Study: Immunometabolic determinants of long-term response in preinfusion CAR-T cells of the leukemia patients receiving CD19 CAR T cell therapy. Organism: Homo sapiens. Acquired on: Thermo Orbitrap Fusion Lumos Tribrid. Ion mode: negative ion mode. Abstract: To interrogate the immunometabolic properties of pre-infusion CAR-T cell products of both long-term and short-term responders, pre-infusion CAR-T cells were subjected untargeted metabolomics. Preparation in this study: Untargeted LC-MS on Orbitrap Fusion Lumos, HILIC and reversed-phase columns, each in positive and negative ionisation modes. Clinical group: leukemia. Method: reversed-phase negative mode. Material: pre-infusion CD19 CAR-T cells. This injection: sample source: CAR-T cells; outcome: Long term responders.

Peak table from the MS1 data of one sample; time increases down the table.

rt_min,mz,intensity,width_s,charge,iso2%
1.00,174.9477,5.9e4,5,-,-
1.01,318.8776,3.1e5,5,-,-
1.01,225.9870,3.1e5,2,-,-
1.01,197.8202,2.7e5,11,-,-
1.01,530.9814,2.0e5,4,-,-
1.01,576.8070,1.9e5,3,-,-
1.01,168.0283,1.8e5,2,-,-
1.01,478.8293,1.7e5,3,-,-
1.01,252.9060,1.7e5,4,-,-
1.01,102.0563,1.5e5,3,-,-
1.01,345.9466,1.4e5,2,-,-
1.01,385.9646,1.4e5,3,-,-
1.01,514.8062,1.3e5,3,-,-
1.01,280.0367,1.3e5,4,-,-
1.01,287.9872,1.3e5,3,-,-
1.01,117.9289,1.3e5,4,-,-
1.01,335.0690,1.2e5,5,-,-
1.01,352.8622,1.1e5,5,-,-
1.01,696.7664,9.1e4,4,-,-
1.01,598.7894,7.5e4,2,-,-
1.01,590.9374,6.7e4,3,-,-
1.01,472.8215,5.5e4,5,-,-
1.02,202.0488,3.1e5,6,-,-
1.02,592.9819,3.0e5,4,-,-
1.02,412.8835,2.2e5,4,-,-
1.02,292.0732,2.2e5,3,-,-
1.02,532.9788,1.8e5,5,-,-
1.02,117.0197,1.5e5,5,-,-
1.02,554.8244,1.3e5,4,-,-
1.02,221.0530,1.3e5,3,-,-
1.02,244.0234,1.2e5,2,-,-
1.02,232.9027,1.1e5,5,-,-
1.02,488.9967,6.9e4,4,-,-
1.02,712.9407,6.6e4,4,-,-
1.02,676.9641,6.3e4,5,-,-
1.02,526.1407,5.1e4,3,-,-
1.02,674.7848,5.0e4,4,-,-
1.02,652.9388,5.0e4,6,-,-
1.02,294.0694,5.0e4,3,-,-
1.02,490.9927,4.9e4,4,-,-
1.03,654.9827,2.6e5,4,1,30
1.03,202.0015,1.9e5,5,-,-
1.03,354.0739,1.8e5,4,-,-
1.03,836.9418,1.7e5,4,-,-
1.03,808.2856,1.5e5,3,-,-
1.03,121.0448,1.5e5,17,-,-
1.03,171.8323,1.0e5,5,-,-
1.03,504.1017,8.9e4,3,-,-
1.03,550.9974,8.9e4,4,-,-
1.03,617.1861,8.4e4,3,-,-
1.03,738.9639,8.4e4,4,-,-
1.03,557.0042,8.0e4,5,-,-
1.03,433.0349,7.5e4,4,-,-
1.03,475.0486,6.9e4,4,-,-
1.03,162.0424,5.8e4,103,-,-
1.03,774.9405,5.3e4,4,-,-
1.03,115.0152,5.1e4,64,-,-
1.03,178.9404,5.0e4,5,-,-
1.03,165.0413,4.6e4,3,-,-
1.04,112.9860,2.9e5,4,-,-
1.04,261.8059,2.8e5,6,-,-
1.04,201.6818,2.8e5,7,-,-
1.04,207.8114,2.7e5,7,-,-
1.04,425.0927,2.7e5,5,-,-
1.04,673.0188,2.6e5,4,-,-
1.04,695.0007,2.5e5,4,-,-
1.04,493.0382,2.5e5,4,-,-
1.04,594.9789,2.0e5,4,-,-
1.04,319.8124,1.9e5,6,-,-
1.04,169.8347,1.9e5,6,-,-
1.04,814.9603,1.9e5,3,-,-
1.04,401.0951,1.8e5,4,-,-
1.04,431.0379,1.7e5,4,-,-
1.04,723.2040,1.6e5,2,-,-
1.04,292.9242,1.6e5,5,-,-
1.04,612.9969,1.6e5,4,-,-
1.04,619.0051,1.5e5,5,-,-
1.04,795.1579,1.5e5,3,-,-
1.04,553.0595,1.4e5,3,-,-
1.04,321.8097,1.4e5,5,-,-
1.04,483.9670,1.3e5,4,-,-
1.04,167.8374,1.3e5,6,-,-
1.04,977.1174,1.3e5,3,-,-
1.04,131.0352,1.2e5,59,-,-
1.04,835.1758,1.2e5,2,-,-
1.04,383.1013,1.2e5,2,-,-
1.04,132.8684,1.2e5,5,-,-
1.04,934.9197,1.1e5,3,-,-
1.04,134.9011,1.1e5,5,-,-
1.04,532.8423,1.0e5,4,-,-
1.04,225.8287,9.3e4,4,-,-
1.04,792.9791,9.2e4,3,-,-
1.04,652.8018,8.9e4,3,-,-
1.04,482.1198,8.7e4,3,-,-
1.04,912.9375,8.6e4,3,-,-
1.04,136.8989,8.0e4,7,-,-
1.04,399.0088,7.9e4,4,-,-
1.04,289.0337,7.8e4,6,-,-
1.04,191.0200,7.7e4,3,-,-
1.04,503.9525,6.9e4,5,-,-
1.04,1075.0934,6.4e4,2,-,-
1.04,797.1572,6.2e4,3,-,-
1.04,348.9722,5.5e4,5,-,-
1.04,624.0609,5.3e4,2,-,-
1.04,383.8090,5.2e4,5,-,-
1.04,358.0337,5.1e4,3,-,-
1.04,378.9832,5.0e4,6,-,-
1.04,168.9907,4.6e4,4,-,-
1.04,133.0024,4.5e4,4,-,-
1.05,181.0391,2.7e5,3,-,-
1.05,112.9996,2.2e5,2,-,-
1.05,158.9259,1.9e5,5,-,-
1.05,135.0304,1.8e5,3,-,-
1.05,211.8059,1.6e5,7,-,-
1.05,381.8127,1.3e5,5,-,-
1.05,151.8748,1.3e5,8,-,-
1.05,371.0845,1.2e5,4,-,-
1.05,507.9933,8.9e4,3,-,-
1.05,134.8995,7.5e4,8,-,-
1.05,955.1347,7.0e4,3,-,-
1.05,373.0992,6.7e4,3,-,-
1.05,543.9708,5.1e4,3,-,-
1.05,159.9656,5.0e4,3,-,-
1.06,457.0307,3.0e5,4,1,-
1.06,437.0717,2.1e5,4,-,-
1.06,481.9702,1.8e5,4,-,-
1.06,333.0607,8.5e4,6,-,-
1.06,353.0742,7.9e4,4,-,-
1.06,403.7946,7.7e4,7,-,-
1.06,605.9711,7.6e4,3,-,-
1.06,565.9525,7.3e4,4,1,-
1.06,606.9782,6.8e4,2,-,-
1.06,273.0388,6.7e4,7,-,-
1.06,134.8659,6.6e4,6,-,-
1.06,339.0944,6.0e4,5,-,-
1.06,134.8893,5.8e4,6,-,-
1.06,296.8961,5.7e4,5,-,-
1.06,453.0663,5.7e4,2,-,-
1.06,255.8164,5.3e4,2,-,-
1.06,190.8635,5.3e4,6,-,-
1.06,265.8254,5.2e4,5,-,-
1.06,184.9869,5.0e4,8,-,-
1.06,171.0069,4.9e4,4,-,-
1.06,546.9774,4.7e4,3,-,-
1.07,377.0683,1.9e5,4,-,-
1.07,565.0135,1.7e5,3,-,-
1.07,284.8436,1.1e5,6,-,-
1.07,467.0365,1.0e5,3,-,-
1.07,503.0137,1.0e5,3,-,-
1.07,314.7114,9.2e4,10,-,-
1.07,188.8669,8.0e4,11,-,-
1.07,544.9787,7.4e4,4,-,-
1.07,224.8403,6.9e4,9,-,-
1.07,211.0021,6.5e4,3,-,-
1.07,469.0826,6.4e4,4,-,-
1.07,576.9896,6.3e4,4,-,-
1.07,449.0014,5.6e4,4,-,-
1.07,177.8376,5.6e4,8,-,-
1.07,211.9969,5.3e4,5,-,-
1.07,586.9958,5.2e4,3,-,-
1.07,497.0240,4.9e4,8,-,-
1.08,112.9997,2.2e5,3,-,-
1.08,202.0518,1.9e5,3,-,-
1.08,173.8433,1.5e5,8,-,-
1.08,175.8405,1.4e5,9,-,-
1.08,316.7087,1.3e5,8,-,-
1.08,222.8429,1.0e5,11,-,-
1.08,170.8486,6.9e4,8,-,-
1.08,300.0499,6.7e4,8,-,-
1.08,197.0245,5.3e4,6,-,-
1.08,354.0627,4.7e4,6,-,-
1.09,117.9291,3.0e5,4,-,-
1.10,181.8398,1.8e5,8,-,-
1.10,199.7982,1.4e5,5,-,-
1.10,199.7957,1.2e5,6,-,-
1.10,345.0810,1.1e5,4,-,-
1.10,178.8348,9.1e4,8,-,-
1.10,203.7983,2.8e5,11,-,-
1.10,164.8399,1.3e5,7,-,-
1.10,523.0789,1.2e5,3,-,-
1.10,318.7054,9.7e4,7,-,-
1.10,208.9474,7.7e4,8,-,-
1.10,159.8794,6.9e4,10,-,-
1.10,196.8443,6.6e4,4,-,-
1.10,186.9659,6.4e4,10,-,-
1.10,297.7346,6.1e4,7,-,-
1.10,585.0800,5.2e4,4,-,-
1.10,260.7681,5.1e4,7,-,-
1.10,341.7945,4.7e4,9,-,-
1.11,202.4763,7.7e4,4,-,-
1.11,274.8407,5.0e4,5,-,-
1.11,262.7653,4.7e4,7,-,-
1.11,412.7884,4.6e4,6,-,-
1.12,199.8025,2.9e5,6,-,-
1.12,402.0120,8.4e4,17,-,-
1.12,305.8176,7.8e4,11,-,-
1.12,328.8058,7.0e4,6,-,-
1.12,339.7504,6.6e4,6,-,-
1.12,294.8257,6.3e4,6,-,-
1.12,292.8286,6.1e4,6,-,-
1.12,161.8765,6.0e4,6,-,-
1.12,332.7998,5.1e4,6,-,-
1.12,210.8428,4.8e4,6,-,-
1.12,1066.3275,4.6e4,3,-,-
1.13,268.8020,1.1e5,6,-,-
1.13,270.7991,6.9e4,5,-,-
1.13,166.8369,6.2e4,8,-,-
1.13,266.8050,5.6e4,7,-,-
1.13,197.8956,5.4e4,15,-,-
1.13,352.7845,5.1e4,6,-,-
1.13,410.7438,4.7e4,4,-,-
1.15,112.9997,2.8e5,4,-,-
1.15,256.0604,9.0e4,7,-,-
1.15,121.0299,8.0e4,14,-,-
1.15,146.9473,5.6e4,9,-,-
1.15,469.0464,4.9e4,3,-,-
1.17,152.0030,2.1e5,4,-,-
1.18,587.0316,1.9e5,6,1,-
1.18,174.8877,1.8e5,16,-,-
1.18,200.9673,1.7e5,9,-,-
1.18,226.0856,1.4e5,5,-,-
1.18,186.8661,1.2e5,22,-,-
1.18,178.8844,7.6e4,12,-,-
1.18,254.8543,6.4e4,7,-,-
1.18,176.8847,6.4e4,15,-,-
1.18,316.8549,6.1e4,9,-,-
1.18,347.0763,5.1e4,6,-,-
1.18,338.8370,4.9e4,9,-,-
1.19,111.0204,1.3e5,14,-,-
1.19,170.8713,1.2e5,26,-,-
1.19,231.8639,1.1e5,6,-,-
1.19,172.8684,7.8e4,5,-,-
1.19,286.1069,4.9e4,6,-,-
1.19,244.8980,4.7e4,3,-,-
1.20,164.9574,2.6e5,18,-,-
1.20,102.9571,6.8e4,6,-,-
1.20,113.0247,6.3e4,31,-,-
1.20,110.9703,5.4e4,9,-,-
1.21,161.8504,1.7e5,26,-,-
1.21,171.9111,8.5e4,9,-,-
1.21,437.9628,6.3e4,3,-,-
1.21,211.8311,5.6e4,24,-,-
1.22,442.0044,3.1e5,3,-,-
1.22,420.0226,3.0e5,3,-,-
1.22,421.9708,2.8e5,3,1,-
1.22,555.0041,1.5e5,4,-,-
1.22,390.0330,1.4e5,4,-,-
1.22,493.0041,1.3e5,4,-,-
1.22,784.1213,1.2e5,2,-,-
1.22,495.0015,1.1e5,4,-,-
1.22,557.0014,9.7e4,5,-,-
1.22,513.0614,9.2e4,5,-,-
1.22,241.7939,8.2e4,20,-,-
1.22,412.0408,7.8e4,3,-,-
1.22,434.0229,6.9e4,2,-,-
1.22,178.2937,6.5e4,6,-,-
1.22,505.0304,6.0e4,4,-,-
1.22,499.9621,5.8e4,3,-,-
1.22,277.7708,5.8e4,12,-,-
1.22,617.0046,5.6e4,4,-,-
1.22,552.9607,5.5e4,4,-,-
1.22,344.0274,5.4e4,3,-,-
1.22,537.0641,5.0e4,4,-,-
1.22,550.9633,5.0e4,5,-,-
1.22,461.9634,4.9e4,4,-,-
1.23,385.0996,2.9e5,3,1,-
1.23,777.1625,2.3e5,3,-,-
1.23,202.1025,2.0e5,6,-,-
1.23,375.0709,1.8e5,3,-,-
1.23,202.1054,1.8e5,3,-,-
1.23,441.0343,1.8e5,3,1,-
1.23,201.6868,1.7e5,5,-,-
1.23,559.0456,1.6e5,5,1,-
1.23,779.1603,1.5e5,3,-,-
1.23,781.2040,1.5e5,3,-,-
1.23,722.1214,1.5e5,2,-,-
1.23,507.0742,1.3e5,5,-,-
1.23,645.0978,1.2e5,3,-,-
1.23,505.9458,9.9e4,3,-,-
1.23,808.2856,9.4e4,6,-,-
1.23,839.1630,8.5e4,3,-,-
1.23,517.0047,8.3e4,4,-,-
1.23,399.0683,8.1e4,3,-,-
1.23,132.8682,7.9e4,8,-,-
1.23,741.1858,7.4e4,2,-,-
1.23,279.7677,7.3e4,8,-,-
1.23,437.0706,6.8e4,3,-,-
1.23,429.0891,6.8e4,3,-,-
1.23,457.0514,6.5e4,3,-,-
1.23,667.0812,6.0e4,3,-,-
1.23,787.1915,5.6e4,2,-,-
1.23,339.0942,5.5e4,4,-,-
1.23,579.0049,5.0e4,3,-,-
1.23,498.9932,4.8e4,3,-,-
1.24,501.9518,3.3e5,3,1,93
1.24,409.0972,1.6e5,3,1,-
1.24,308.0993,1.2e5,6,-,-
1.24,433.0042,1.1e5,4,-,-
1.24,736.1380,1.0e5,3,-,-
1.24,491.9983,8.2e4,5,-,-
1.24,527.9751,6.4e4,4,1,39
1.24,487.9566,5.3e4,4,-,-
1.24,469.9697,4.8e4,3,-,-
1.25,202.4733,2.6e5,6,-,-
1.25,440.0267,2.2e5,4,-,-
1.25,152.0027,2.1e5,3,-,-
1.25,111.0202,1.4e5,14,-,-
1.25,503.0329,8.6e4,5,-,-
1.25,557.0814,8.0e4,3,-,-
1.25,343.9954,6.2e4,5,-,-
1.25,287.0527,6.0e4,3,-,-
1.25,523.0903,5.8e4,4,-,-
1.25,519.0272,5.0e4,5,-,-
1.25,497.9859,4.9e4,4,-,-
1.25,508.0147,4.7e4,4,-,-
1.26,127.8706,2.6e5,23,-,-
1.26,255.8227,1.0e5,18,-,-
1.26,257.8196,9.8e4,18,-,-
1.26,202.1153,8.7e4,6,-,-
1.26,189.8710,7.4e4,18,-,-
1.26,203.8433,7.2e4,23,-,-
1.26,102.9570,6.8e4,13,-,-
1.26,201.0719,6.7e4,7,-,-
1.26,256.8468,6.0e4,14,-,-
1.26,115.0403,4.9e4,57,-,-
1.26,114.9344,2.6e5,11,-,-
1.26,126.9054,2.2e5,20,-,-
1.26,159.8605,1.8e5,32,-,-
1.26,202.0451,1.3e5,8,-,-
1.26,332.0316,9.2e4,3,-,-
1.26,128.8783,6.1e4,27,-,-
1.26,219.8460,5.5e4,18,-,-
1.26,254.8533,5.0e4,15,-,-
1.26,617.9605,4.7e4,5,-,-
1.27,202.0579,2.8e5,4,-,-
1.27,201.6820,2.1e5,7,-,-
1.27,163.8474,1.6e5,25,-,-
1.27,726.0346,1.0e5,3,-,-
1.27,686.0161,8.6e4,3,-,-
1.27,473.5926,8.3e4,3,-,-
1.27,202.1189,6.7e4,7,-,-
1.27,665.0700,6.7e4,3,-,-
1.27,243.7908,6.5e4,19,-,-
1.27,118.9330,6.1e4,21,-,-
1.27,165.8443,5.5e4,28,-,-
1.27,727.9830,4.8e4,4,-,-
1.27,547.9580,4.6e4,3,-,-
1.27,730.9411,4.6e4,2,-,-
1.27,604.0599,4.5e4,3,-,-
1.28,658.9872,2.3e5,4,1,-
1.28,694.9637,8.9e4,3,1,30
1.28,748.0162,6.9e4,3,-,-
1.28,118.9988,6.0e4,6,-,-
1.30,808.3129,8.6e4,4,-,-
1.30,187.8739,7.2e4,15,-,-
1.32,118.9271,1.7e5,7,-,-
1.32,241.8925,1.4e5,15,-,-
1.32,126.8813,9.7e4,27,-,-
1.33,220.8145,2.2e5,3,-,-
1.33,218.8175,2.1e5,4,-,-
1.33,222.8117,7.3e4,4,-,-
1.34,115.9211,1.4e5,20,-,-
1.34,580.0474,1.1e5,4,1,-
1.34,251.8225,5.1e4,14,-,-
1.35,136.9100,9.0e4,26,-,-
1.35,610.9769,5.8e4,4,-,-
1.35,257.8796,5.5e4,4,-,-
1.36,426.0229,2.4e5,23,-,-
1.36,115.0039,2.1e5,3,-,-
1.36,231.9318,1.1e5,10,-,-
1.36,232.9397,8.7e4,4,-,-
1.36,190.9735,8.4e4,4,-,-
1.36,221.9027,8.2e4,4,-,-
1.36,604.0707,6.8e4,6,-,-
1.36,252.9735,6.4e4,4,-,-
1.36,191.0201,6.3e4,6,-,-
1.36,272.9324,5.7e4,4,-,-
1.36,187.9420,5.6e4,6,-,-
1.36,212.9548,5.4e4,4,-,-
1.37,112.9995,2.7e5,13,-,-
1.37,123.0090,4.9e4,218,-,-
1.38,115.9209,1.7e5,3,-,-
1.38,199.0026,5.2e4,5,-,-
1.40,192.9295,4.6e4,11,-,-
1.40,166.0183,1.5e5,4,-,-
1.40,180.9000,1.4e5,22,-,-
1.41,197.9036,1.4e5,14,-,-
1.41,524.9398,9.3e4,11,-,-
1.41,247.0937,5.8e4,3,-,-
1.41,352.8543,5.8e4,11,-,-
1.42,125.8734,3.2e5,7,-,-
1.42,227.8946,1.3e5,15,-,-
1.42,261.8513,8.7e4,12,-,-
1.42,182.8973,4.7e4,20,-,-
1.43,123.9466,8.1e4,12,-,-
1.43,219.8631,5.9e4,21,-,-
1.44,128.0354,1.1e5,2,-,-
1.44,150.0424,5.4e4,4,-,-
1.45,127.0152,1.5e5,58,-,-
1.45,146.0461,1.1e5,5,-,-
